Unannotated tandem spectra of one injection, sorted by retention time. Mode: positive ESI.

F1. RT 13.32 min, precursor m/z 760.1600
305.1663 100.00; 579.3445 85.74; 580.3466 50.88; 331.1689 48.49; 306.1908 25.76; 723.3627 20.96; 561.3702 16.11; 724.3829 15.82; 332.2319 13.18; 333.2051 9.26

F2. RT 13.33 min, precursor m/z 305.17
231.0591 100.00; 213.1190 88.82; 147.0164 84.42; 171.1018 66.70; 189.0702 61.87; 133.0214 49.46; 119.0533 48.02; 121.0933 46.80; 157.2038 35.13; 90.9862 34.96

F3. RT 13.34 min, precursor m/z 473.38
455.1196 100.00; 456.2121 55.37; 454.1515 52.82; 441.9878 49.38; 429.5026 30.96; 202.8638 28.28; 395.7440 27.99; 412.3669 25.79; 244.1027 24.52; 360.2279 24.10

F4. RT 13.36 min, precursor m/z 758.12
579.3721 100.00; 305.1862 94.43; 331.1887 47.90; 723.3763 26.56; 561.4534 20.94; 487.3089 13.40; 469.3220 8.11; 257.0975 6.52; 307.3219 5.90; 333.1854 5.87

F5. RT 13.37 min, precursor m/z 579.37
561.3803 100.00; 305.2397 72.17; 487.4346 68.41; 469.3355 55.91; 505.3549 30.25; 257.0703 18.82; 213.1483 18.53; 495.4911 18.38; 331.2562 17.24; 293.2252 16.33

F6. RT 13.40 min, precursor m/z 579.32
561.3164 100.00; 305.1804 56.84; 487.3263 47.12; 469.4092 24.17; 331.1641 19.37; 257.0996 17.87; 505.3687 14.88; 307.2528 13.57; 562.4757 13.42; 333.2249 11.05

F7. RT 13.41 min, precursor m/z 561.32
469.3801 100.00; 487.3292 95.51; 505.2270 37.40; 543.4802 28.88; 470.3713 17.02; 403.4722 15.41; 385.0253 14.87; 451.3217 13.84; 371.4142 11.77; 227.2372 11.71

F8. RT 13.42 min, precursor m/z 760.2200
305.1683 100.00; 579.3460 68.12; 580.3564 67.92; 581.4069 55.91; 331.1646 42.82; 306.1833 40.28; 333.2788 26.56; 332.2403 20.90; 723.3497 18.68; 724.3856 17.61

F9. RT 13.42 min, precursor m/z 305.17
231.1750 100.00; 213.1328 88.82; 147.0099 65.19; 171.0463 57.03; 133.0851 51.37; 129.0264 42.53; 119.1234 40.75; 90.9743 40.36; 121.0627 38.23; 189.0930 37.08

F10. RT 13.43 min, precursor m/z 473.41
455.1222 100.00; 454.1720 28.23; 380.2347 21.66; 456.2126 21.01; 429.5077 20.62; 430.4518 18.04; 236.9686 17.62; 305.1519 15.54; 441.2137 14.38; 438.3226 13.71

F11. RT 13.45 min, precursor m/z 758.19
305.2351 100.00; 579.3663 92.92; 331.1661 51.12; 723.3235 26.37; 561.3366 16.15; 487.3546 11.72; 469.3058 7.33; 307.2226 6.57; 257.1411 5.40; 231.1679 5.27

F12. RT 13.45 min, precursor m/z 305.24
213.1632 100.00; 231.1204 87.45; 171.1131 68.65; 189.1437 64.06; 132.9787 58.11; 107.0376 55.91; 146.9987 54.79; 157.1275 45.51; 129.0212 45.17; 121.0349 37.04

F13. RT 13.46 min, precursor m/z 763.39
489.2237 100.00; 515.2182 23.36; 583.3944 21.95; 490.2034 21.69; 335.2029 9.72; 584.4244 5.20; 516.3129 4.92; 565.3028 4.39; 334.2949 3.96; 333.2228 3.52

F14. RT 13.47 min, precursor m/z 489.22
243.1107 100.00; 433.1640 86.91; 184.9640 56.93; 241.0139 54.44; 345.1687 43.55; 242.1620 37.89; 271.0034 31.54; 393.2676 28.81; 244.2350 28.08; 327.2437 26.27

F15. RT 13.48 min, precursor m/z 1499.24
1339.3840 100.00; 1303.6991 93.70; 1480.6829 88.82; 1218.0311 70.41; 1489.4752 60.40; 858.0007 51.46; 1304.4689 45.31; 1463.3835 38.94; 1005.6595 34.64; 1301.9138 33.72

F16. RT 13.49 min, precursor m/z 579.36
561.3122 100.00; 305.1467 66.02; 487.3876 57.47; 331.1497 19.97; 562.4520 19.02; 469.3580 15.77; 257.1144 14.33; 505.4521 13.99; 239.1002 12.31; 307.1440 12.21

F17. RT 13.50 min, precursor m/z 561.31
487.4728 100.00; 469.3447 76.12; 505.3046 37.94; 543.4220 34.89; 403.3441 17.64; 305.2616 10.62; 544.6053 10.61; 427.4248 9.80; 317.1374 9.42; 267.2041 8.10

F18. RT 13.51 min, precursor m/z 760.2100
305.1611 100.00; 579.4033 71.78; 580.3693 52.00; 331.1816 49.61; 306.1847 27.44; 723.3188 22.86; 581.4351 22.31; 333.2305 18.58; 724.3613 16.00; 332.2255 12.93

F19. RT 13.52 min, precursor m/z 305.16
213.1284 100.00; 231.1208 97.27; 189.1396 61.23; 131.1109 57.91; 171.1413 54.64; 146.9714 54.05; 105.0548 47.90; 118.9517 45.58; 157.1031 42.99; 135.0334 42.90

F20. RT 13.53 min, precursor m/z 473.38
454.2316 100.00; 455.4639 84.04; 381.3857 79.95; 236.9834 46.21; 401.2063 43.35; 437.1277 42.63; 387.0987 42.22; 418.3236 41.68; 305.3243 41.23; 217.2514 39.97

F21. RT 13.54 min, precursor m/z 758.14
579.3623 100.00; 305.2178 89.45; 331.1383 46.58; 723.3262 25.00; 561.3127 17.03; 487.3554 11.29; 307.2729 6.81; 741.2173 6.76; 257.1325 5.99; 469.3897 5.89

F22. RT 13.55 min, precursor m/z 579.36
561.3474 100.00; 487.4385 77.83; 305.3530 54.88; 505.4193 44.80; 469.2470 39.75; 331.2383 24.08; 257.1218 23.58; 239.1077 21.04; 293.2795 18.13; 215.2093 16.85

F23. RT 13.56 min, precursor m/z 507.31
381.1473 100.00; 421.2008 59.72; 243.0627 22.40; 382.2135 14.84; 422.2846 14.06; 259.0857 10.33; 170.9890 9.17; 287.1346 7.10; 198.9973 6.69; 435.1870 5.92

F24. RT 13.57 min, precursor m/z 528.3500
513.3444 100.00; 371.2270 93.02; 498.2450 40.31; 472.2476 37.92; 514.3481 32.84; 512.4034 24.54; 372.3121 23.58; 473.2959 14.60; 198.0760 14.43; 499.3463 12.70

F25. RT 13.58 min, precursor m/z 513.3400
498.2318 100.00; 499.3630 40.62; 497.2607 22.79; 329.1336 17.55; 343.2431 9.10; 457.3447 8.61; 355.3095 8.00; 496.3609 6.78; 315.1870 6.38; 316.1697 5.91

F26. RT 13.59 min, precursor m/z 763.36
489.2339 100.00; 515.2245 23.93; 490.2039 23.39; 583.4039 23.17; 335.2375 9.47; 584.3970 5.66; 516.3376 4.58; 582.6018 4.11; 333.2654 3.48; 334.2925 3.27

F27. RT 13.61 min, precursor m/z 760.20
305.1968 100.00; 579.3713 69.43; 580.3978 56.84; 581.3740 52.44; 331.1648 42.55; 333.3206 29.57; 306.2730 24.58; 723.3058 19.92; 332.2306 16.92; 724.3428 16.66

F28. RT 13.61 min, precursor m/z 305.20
231.0841 100.00; 213.1084 79.39; 147.0621 50.63; 129.0711 47.02; 189.0588 43.07; 157.1132 39.94; 171.0014 37.48; 133.0937 34.74; 232.1123 33.30; 145.0582 32.86

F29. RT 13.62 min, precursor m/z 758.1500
305.1733 100.00; 579.3031 99.85; 331.1824 48.02; 723.2852 23.29; 561.4027 16.92; 487.3854 13.15; 469.4294 6.48; 257.2309 6.45; 307.3329 6.35; 333.2945 5.80

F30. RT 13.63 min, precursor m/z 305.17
213.1509 100.00; 231.1187 84.08; 171.0887 52.39; 147.0754 46.95; 91.0365 42.02; 121.0771 39.87; 104.9253 37.67; 189.2239 33.59; 118.9743 32.74; 145.0582 30.64

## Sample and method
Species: Ostreococcus marinus
Acquired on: LTQ XL
Preparation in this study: Total lipid extracts of phytoplankton cultures analysed by LC-MS on an LTQ XL in positive ion mode.
Sample: method: LTQ XL, positive mode; extract: total lipid extract
Title: Eukaryotic marine phytoplankton cultures total lipid extracts positive mode
Accession: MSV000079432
